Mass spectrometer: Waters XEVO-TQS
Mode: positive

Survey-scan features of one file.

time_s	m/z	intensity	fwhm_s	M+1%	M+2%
613	363.817	1.3e6	25	-	-
616	122.134	5.3e6	171	-	-
616	122.006	4.9e6	114	-	-
616	120.662	3.1e6	117	-	-
616	313.701	3.0e6	161	-	-
616	227.998	2.6e6	35	-	-
616	181.787	2.0e6	51	-	-
616	161.049	1.7e6	139	-	-
616	78.546	1.7e6	19	-	-
616	182.043	1.7e6	25	-	-
616	150.680	1.6e6	57	-	-
616	223.838	1.4e6	35	-	-
616	258.017	1.3e6	35	-	-
619	122.262	2.9e6	98	-	-
619	408.301	2.8e6	98	-	-
619	276.770	2.4e6	19	-	-
619	200.732	1.9e6	111	-	-
619	201.116	1.9e6	44	-	-
619	408.365	1.7e6	111	-	-
619	160.921	1.6e6	158	-	-
619	176.794	1.5e6	19	-	-
619	294.692	1.5e6	25	-	-
619	235.999	1.3e6	28	-	-
622	197.916	2.1e6	212	-	-
622	150.936	1.7e6	22	-	-
622	197.596	1.6e6	44	-	-
622	158.681	1.6e6	22	-	-
622	235.039	1.5e6	32	-	-
622	390.827	1.2e6	25	-	-
625	336.807	3.7e6	98	-	-
625	234.591	2.0e6	108	-	-
625	200.668	1.9e6	51	-	-
625	181.979	1.8e6	38	-	-
625	312.869	1.5e6	123	-	-
625	169.498	1.3e6	25	-	-
625	118.421	1.3e6	38	-	-
625	223.710	1.2e6	19	-	-
629	120.854	3.8e6	240	-	-
629	156.697	3.1e6	282	-	-
629	311.845	2.8e6	240	-	-
629	121.558	2.6e6	212	-	-
629	276.834	2.2e6	41	-	-
629	159.001	1.9e6	16	-	-
629	160.729	1.7e6	51	-	-
629	279.202	1.6e6	70	-	-
629	432.175	1.5e6	41	-	-
629	234.783	1.2e6	28	-	-
629	151.192	1.2e6	25	-	-
632	121.750	4.6e6	66	-	-
632	169.690	2.2e6	35	-	-
632	431.663	2.0e6	22	-	-
632	182.107	1.8e6	76	-	-
632	414.829	1.6e6	25	-	-
632	431.791	1.6e6	193	-	-
632	165.209	1.5e6	32	-	-
632	234.911	1.5e6	28	-	-
632	294.116	1.4e6	38	-	-
632	479.026	1.3e6	28	-	-
635	190.491	4.7e6	187	-	-
635	160.985	2.6e6	82	-	-
635	279.138	2.3e6	44	-	-
635	197.788	2.0e6	253	-	-
635	158.873	1.8e6	108	-	-
635	235.871	1.6e6	41	-	-
635	156.441	1.6e6	51	-	-
635	345.640	1.5e6	44	-	-
635	235.679	1.4e6	28	-	-
635	312.997	1.3e6	47	-	-
635	313.061	1.3e6	28	-	-
635	295.780	1.3e6	22	-	-
635	190.427	1.1e6	41	-	-
638	120.982	2.8e6	161	-	-
638	157.081	2.8e6	108	-	-
638	260.577	2.4e6	142	-	-
638	293.667	1.9e6	127	-	-
638	231.263	1.7e6	98	-	-
638	434.735	1.2e6	16	-	-
641	407.789	3.2e6	95	-	-
641	121.046	2.9e6	253	-	-
641	158.617	1.6e6	60	-	-
641	336.487	1.5e6	22	-	-
641	295.012	1.4e6	32	-	-
641	160.601	1.3e6	47	-	-
641	176.858	1.3e6	16	-	-
644	314.085	3.3e6	120	-	-
644	260.449	1.9e6	44	-	-
644	230.494	1.8e6	136	-	-
644	276.898	1.6e6	63	-	-
644	347.560	1.6e6	57	-	-
644	294.564	1.5e6	25	-	-
644	506.036	1.4e6	28	-	-
648	120.342	4.8e6	149	-	-
648	98.068	2.7e6	22	-	-
648	78.610	1.8e6	60	-	-
651	174.810	3.7e6	101	-	-
651	201.116	2.3e6	41	-	-
651	170.202	2.3e6	225	-	-
651	257.953	1.8e6	44	-	-
651	117.525	1.8e6	28	-	-
651	313.381	1.7e6	89	-	-
651	348.200	1.6e6	70	-	-
651	431.727	1.6e6	16	-	-
651	177.050	1.6e6	95	-	-
651	181.787	1.5e6	22	-	-
651	182.043	1.5e6	54	-	-
651	226.014	1.4e6	28	-	-
651	435.055	1.2e6	35	-	-
654	407.853	2.8e6	256	-	-
654	261.089	2.1e6	272	-	-
654	293.924	1.8e6	44	-	-
654	98.900	1.6e6	54	-	-
654	99.092	1.6e6	25	-	-
654	171.994	1.3e6	60	-	-
657	167.961	2.8e6	22	-	-
657	235.743	1.9e6	28	-	-
657	235.807	1.8e6	25	-	-
657	223.006	1.8e6	35	-	-
657	201.180	1.7e6	57	-	-
657	278.562	1.5e6	89	-	-
657	311.589	1.5e6	60	-	-
657	434.991	1.5e6	95	-	-
657	171.226	1.4e6	25	-	-
657	192.923	1.3e6	38	-	-
657	276.642	1.1e6	44	-	-
657	176.602	1.1e6	13	-	-
660	336.743	3.7e6	136	-	-
660	191.387	2.8e6	275	-	-
660	407.597	2.3e6	361	-	-
660	312.933	2.1e6	76	-	-
660	293.604	1.7e6	165	-	-
660	235.935	1.5e6	60	-	-
660	345.576	1.4e6	44	-	-
660	262.817	1.2e6	66	-	-
660	479.218	1.1e6	28	-	-
663	313.637	3.2e6	108	-	-
663	191.515	2.6e6	180	-	-
663	171.034	2.5e6	120	-	-
663	348.136	2.1e6	28	-	-
663	149.528	1.9e6	32	-	-
663	159.129	1.9e6	85	-	-
663	160.665	1.8e6	104	-	-
663	228.126	1.7e6	28	-	-
663	234.847	1.5e6	35	-	-
663	224.030	1.0e6	28	-	-
667	167.385	2.8e6	28	-	-
667	336.615	2.7e6	212	-	-
667	313.573	2.7e6	190	-	-
667	311.653	2.5e6	89	-	-
667	346.152	2.1e6	35	-	-
667	293.539	1.8e6	60	-	-
667	188.891	1.8e6	22	-	-
667	161.177	1.7e6	234	-	-
667	235.999	1.5e6	25	-	-
667	154.200	1.4e6	25	-	-
667	199.068	1.2e6	25	-	-
670	314.021	4.0e6	123	-	-
670	313.765	3.5e6	25	-	-
670	346.024	2.8e6	120	-	-
670	408.237	2.7e6	202	-	-
670	200.988	2.2e6	206	-	-
670	200.668	1.9e6	158	-	-
670	234.911	1.8e6	51	-	-
670	431.983	1.7e6	133	-	-
670	347.688	1.3e6	35	-	-
670	198.812	1.3e6	16	-	-
673	122.198	4.1e6	225	-	-
673	171.162	2.7e6	19	-	-
673	156.505	2.7e6	120	-	-
673	432.047	1.9e6	133	-	-
673	314.213	1.7e6	38	-	-
673	98.964	1.2e6	38	-	-
673	257.633	1.1e6	32	-	-
676	312.101	2.9e6	57	-	-
676	313.957	2.8e6	269	-	-
676	345.896	2.3e6	206	-	-
676	345.960	2.1e6	136	-	-
676	337.319	1.9e6	244	-	-
676	293.796	1.8e6	206	-	-
676	168.217	1.7e6	44	-	-
676	347.496	1.3e6	35	-	-
676	434.927	1.3e6	41	-	-
676	313.061	1.2e6	66	-	-
679	312.805	2.8e6	51	-	-
679	363.945	2.6e6	130	-	-
679	347.816	2.3e6	47	-	-
679	165.145	2.0e6	95	-	-
679	197.852	1.9e6	57	-	-
679	99.028	1.7e6	25	-	-
682	159.193	1.8e6	41	-	-
682	431.855	1.4e6	60	-	-
682	176.858	1.3e6	32	-	-
682	170.266	1.2e6	28	-	-
682	224.798	1.2e6	19	-	-
686	170.778	2.4e6	228	-	-
686	167.577	2.1e6	127	-	-
686	294.948	1.4e6	16	-	-
686	181.915	1.3e6	51	-	-
689	432.111	2.5e6	70	-	-
689	149.848	2.3e6	57	-	-
689	197.724	2.2e6	70	-	-
